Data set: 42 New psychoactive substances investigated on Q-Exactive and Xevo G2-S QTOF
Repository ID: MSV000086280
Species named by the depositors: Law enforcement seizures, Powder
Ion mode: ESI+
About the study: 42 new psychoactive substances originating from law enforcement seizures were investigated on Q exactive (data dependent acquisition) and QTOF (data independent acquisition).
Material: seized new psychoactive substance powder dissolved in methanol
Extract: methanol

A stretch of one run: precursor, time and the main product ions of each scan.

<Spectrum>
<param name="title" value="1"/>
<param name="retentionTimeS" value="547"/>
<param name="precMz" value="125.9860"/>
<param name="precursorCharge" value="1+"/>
<mass_to_charge>81.0711 84.9612 106.0664 124.0411 124.0778 124.0886</mass_to_charge>
<rel_int>8 13 5 6 24 100</rel_int>
</Spectrum>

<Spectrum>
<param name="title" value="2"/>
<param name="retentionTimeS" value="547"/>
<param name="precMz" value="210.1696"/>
<mass_to_charge>84.9604 85.9637 88.9532 102.9707 120.9811 125.9864 143.9969</mass_to_charge>
<rel_int>100 5 8 17 5 13 24</rel_int>
</Spectrum>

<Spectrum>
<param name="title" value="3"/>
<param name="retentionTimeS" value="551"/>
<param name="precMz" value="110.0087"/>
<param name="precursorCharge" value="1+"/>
<mass_to_charge>67.0555 69.0460 70.0664 108.0811</mass_to_charge>
<rel_int>27 50 30 100</rel_int>
</Spectrum>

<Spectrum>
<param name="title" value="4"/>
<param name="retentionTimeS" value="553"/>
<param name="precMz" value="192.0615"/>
<mass_to_charge>59.0500 82.0144 86.9943 100.0248 105.0037 110.0090 118.0352 128.0194 129.0205 130.0184 146.0298 147.0329 151.0353</mass_to_charge>
<rel_int>13 6 7 17 8 13 6 100 17 12 22 4 9</rel_int>
</Spectrum>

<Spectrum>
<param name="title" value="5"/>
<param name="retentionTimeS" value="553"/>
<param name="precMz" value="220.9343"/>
<mass_to_charge>57.9742 84.9608 87.0456 90.9782 112.9680 158.9742 204.9775</mass_to_charge>
<rel_int>5 13 100 31 7 8 6</rel_int>
</Spectrum>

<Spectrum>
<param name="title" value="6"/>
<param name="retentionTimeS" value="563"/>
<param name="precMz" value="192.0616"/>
<mass_to_charge>59.0500 82.0145 86.9943 100.0249 105.0037 110.0104 118.0354 128.0195 129.0224 130.0186 146.0299 147.0311 151.0354</mass_to_charge>
<rel_int>13 5 7 16 9 12 6 100 15 13 23 4 9</rel_int>
</Spectrum>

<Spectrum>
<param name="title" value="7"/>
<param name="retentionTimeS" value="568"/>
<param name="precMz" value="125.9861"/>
<mass_to_charge>81.0715 84.9609 106.0668 124.0779 124.0872</mass_to_charge>
<rel_int>14 9 5 16 100</rel_int>
</Spectrum>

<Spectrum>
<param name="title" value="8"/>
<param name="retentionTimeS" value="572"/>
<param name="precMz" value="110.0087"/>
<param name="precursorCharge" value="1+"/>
<mass_to_charge>67.0556 69.0461 70.0665 108.0825</mass_to_charge>
<rel_int>18 41 41 100</rel_int>
</Spectrum>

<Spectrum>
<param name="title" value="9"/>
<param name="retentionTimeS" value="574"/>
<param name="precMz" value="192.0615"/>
<mass_to_charge>59.0500 82.0145 86.9943 100.0249 105.0037 110.0104 118.0353 128.0195 129.0205 130.0185 146.0299 147.0331 151.0354</mass_to_charge>
<rel_int>11 5 8 15 8 12 6 100 14 11 22 4 11</rel_int>
</Spectrum>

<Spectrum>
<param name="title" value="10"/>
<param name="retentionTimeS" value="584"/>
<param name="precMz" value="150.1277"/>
<mass_to_charge>68.9836 82.0145 86.9935 89.0603 100.0249 105.0037 110.0104 118.0366 123.0154 128.0194 129.0204 134.0619 135.1058 146.0300 148.1139 150.1278</mass_to_charge>
<rel_int>4 7 6 59 24 14 5 10 3 54 7 7 4 12 5 100</rel_int>
</Spectrum>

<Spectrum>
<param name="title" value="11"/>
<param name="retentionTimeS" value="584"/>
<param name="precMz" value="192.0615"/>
<mass_to_charge>59.0500 82.0145 86.9943 100.0249 105.0037 110.0091 118.0353 128.0195 129.0205 130.0168 146.0299 147.0330 151.0354</mass_to_charge>
<rel_int>12 6 8 15 8 13 5 100 16 11 22 4 9</rel_int>
</Spectrum>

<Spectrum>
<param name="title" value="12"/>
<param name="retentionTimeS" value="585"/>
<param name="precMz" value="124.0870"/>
<mass_to_charge>56.9662 79.0186 88.0239 106.0668 122.0968 124.0872</mass_to_charge>
<rel_int>7 21 10 8 100 98</rel_int>
</Spectrum>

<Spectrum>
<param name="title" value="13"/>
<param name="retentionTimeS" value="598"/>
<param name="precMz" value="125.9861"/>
<mass_to_charge>84.9611 124.0778 124.0872</mass_to_charge>
<rel_int>6 19 100</rel_int>
</Spectrum>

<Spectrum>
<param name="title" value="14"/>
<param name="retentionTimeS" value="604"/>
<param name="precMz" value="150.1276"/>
<mass_to_charge>73.0659 82.0153 86.9935 89.0604 100.0249 105.0038 110.0091 118.0354 128.0195 129.0205 134.0619 135.1051 146.0319 148.1139 150.1278</mass_to_charge>
<rel_int>3 5 8 55 22 13 6 10 52 7 6 2 11 4 100</rel_int>
</Spectrum>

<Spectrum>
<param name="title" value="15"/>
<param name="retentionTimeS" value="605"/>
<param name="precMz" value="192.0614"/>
<mass_to_charge>59.0500 82.0144 86.9943 100.0248 105.0049 110.0104 118.0353 128.0194 129.0222 130.0185 146.0298 147.0330 151.0354</mass_to_charge>
<rel_int>11 5 7 15 8 13 5 100 15 11 23 4 10</rel_int>
</Spectrum>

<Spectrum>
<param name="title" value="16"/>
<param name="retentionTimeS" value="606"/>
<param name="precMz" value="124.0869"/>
<mass_to_charge>56.9661 79.0187 88.0238 106.0667 122.0967 124.0872</mass_to_charge>
<rel_int>6 15 16 7 98 100</rel_int>
</Spectrum>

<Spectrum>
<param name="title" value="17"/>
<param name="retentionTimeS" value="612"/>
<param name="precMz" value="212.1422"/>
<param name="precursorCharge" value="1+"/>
<mass_to_charge>84.9603 88.0764 88.9532 102.9718 106.9635 125.9874 129.9809 135.1185 143.9988 147.9901 171.1507 195.1408 212.1434</mass_to_charge>
<rel_int>56 36 100 5 17 8 10 4 10 19 4 5 73</rel_int>
</Spectrum>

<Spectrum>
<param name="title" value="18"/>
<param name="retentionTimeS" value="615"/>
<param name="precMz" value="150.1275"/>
<mass_to_charge>68.9835 82.0152 86.9943 89.0603 100.0248 105.0038 110.0103 118.0352 123.0156 128.0195 129.0225 134.0617 135.1057 146.0317 148.1140 150.1278</mass_to_charge>
<rel_int>4 6 8 55 23 11 6 9 4 52 5 5 4 12 6 100</rel_int>
</Spectrum>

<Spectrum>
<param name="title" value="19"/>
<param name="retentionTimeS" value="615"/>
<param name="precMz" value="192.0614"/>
<mass_to_charge>59.0500 82.0144 86.9942 100.0249 105.0037 110.0103 118.0353 128.0194 129.0221 130.0184 146.0298 147.0310 151.0353</mass_to_charge>
<rel_int>10 6 7 16 8 12 5 100 15 12 22 4 11</rel_int>
</Spectrum>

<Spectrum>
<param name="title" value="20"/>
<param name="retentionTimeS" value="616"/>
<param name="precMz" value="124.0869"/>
<mass_to_charge>79.0186 88.0238 106.0667 122.0967 124.0871</mass_to_charge>
<rel_int>13 14 5 88 100</rel_int>
</Spectrum>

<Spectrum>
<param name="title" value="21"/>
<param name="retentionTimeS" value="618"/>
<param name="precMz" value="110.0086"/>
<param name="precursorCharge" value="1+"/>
<mass_to_charge>67.0555 69.0461 70.0663 108.0814</mass_to_charge>
<rel_int>23 61 22 100</rel_int>
</Spectrum>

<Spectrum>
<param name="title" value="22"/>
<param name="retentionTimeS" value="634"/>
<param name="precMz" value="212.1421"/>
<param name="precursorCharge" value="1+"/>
<mass_to_charge>84.9603 86.9571 88.0763 88.9532 95.0503 102.9718 106.9636 129.9809 143.9988 147.9899 171.1520 212.1434</mass_to_charge>
<rel_int>59 9 35 100 5 9 17 9 16 20 9 85</rel_int>
</Spectrum>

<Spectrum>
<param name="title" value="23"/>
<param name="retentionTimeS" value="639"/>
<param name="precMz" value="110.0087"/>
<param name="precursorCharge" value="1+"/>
<mass_to_charge>67.0553 69.0460 70.0664 108.0812</mass_to_charge>
<rel_int>16 61 15 100</rel_int>
</Spectrum>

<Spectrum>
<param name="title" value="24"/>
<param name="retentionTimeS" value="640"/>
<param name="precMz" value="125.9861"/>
<mass_to_charge>81.0713 84.9611 124.0780 124.0872</mass_to_charge>
<rel_int>9 4 13 100</rel_int>
</Spectrum>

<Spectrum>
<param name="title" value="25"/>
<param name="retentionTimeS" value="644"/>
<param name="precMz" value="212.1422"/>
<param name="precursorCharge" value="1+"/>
<mass_to_charge>59.0504 84.9603 86.9569 88.0763 88.9532 102.9717 106.9635 125.9874 129.9807 143.9989 147.9901 171.1510 195.1405 212.1435</mass_to_charge>
<rel_int>4 56 4 36 100 5 19 5 12 11 16 4 5 86</rel_int>
</Spectrum>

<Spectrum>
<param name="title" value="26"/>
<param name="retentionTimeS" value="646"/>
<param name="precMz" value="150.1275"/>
<mass_to_charge>68.9832 82.0153 86.9934 89.0604 100.0249 105.0049 110.0105 118.0352 128.0195 129.0223 134.0617 146.0320 148.1143 150.1278</mass_to_charge>
<rel_int>2 6 7 47 21 12 6 9 45 4 4 10 5 100</rel_int>
</Spectrum>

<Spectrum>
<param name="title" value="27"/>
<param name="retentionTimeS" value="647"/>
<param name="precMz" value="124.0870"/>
<mass_to_charge>56.9661 79.0185 88.0247 106.0670 122.0967 124.0871</mass_to_charge>
<rel_int>5 14 17 5 100 97</rel_int>
</Spectrum>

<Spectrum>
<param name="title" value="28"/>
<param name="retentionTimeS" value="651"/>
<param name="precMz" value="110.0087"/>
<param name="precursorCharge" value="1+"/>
<mass_to_charge>67.0555 69.0458 70.0665 108.0813</mass_to_charge>
<rel_int>9 21 40 100</rel_int>
</Spectrum>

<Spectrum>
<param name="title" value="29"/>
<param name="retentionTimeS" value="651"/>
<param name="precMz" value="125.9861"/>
<mass_to_charge>84.9609 124.0776 124.0871</mass_to_charge>
<rel_int>5 18 100</rel_int>
</Spectrum>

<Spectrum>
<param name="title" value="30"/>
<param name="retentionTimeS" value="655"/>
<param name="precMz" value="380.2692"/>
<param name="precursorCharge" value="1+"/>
<mass_to_charge>69.9085 92.1164 102.9739 240.1392 282.1765 295.1829 309.2007 310.2035 311.2120 380.2696</mass_to_charge>
<rel_int>3 5 4 7 6 7 23 71 16 100</rel_int>
</Spectrum>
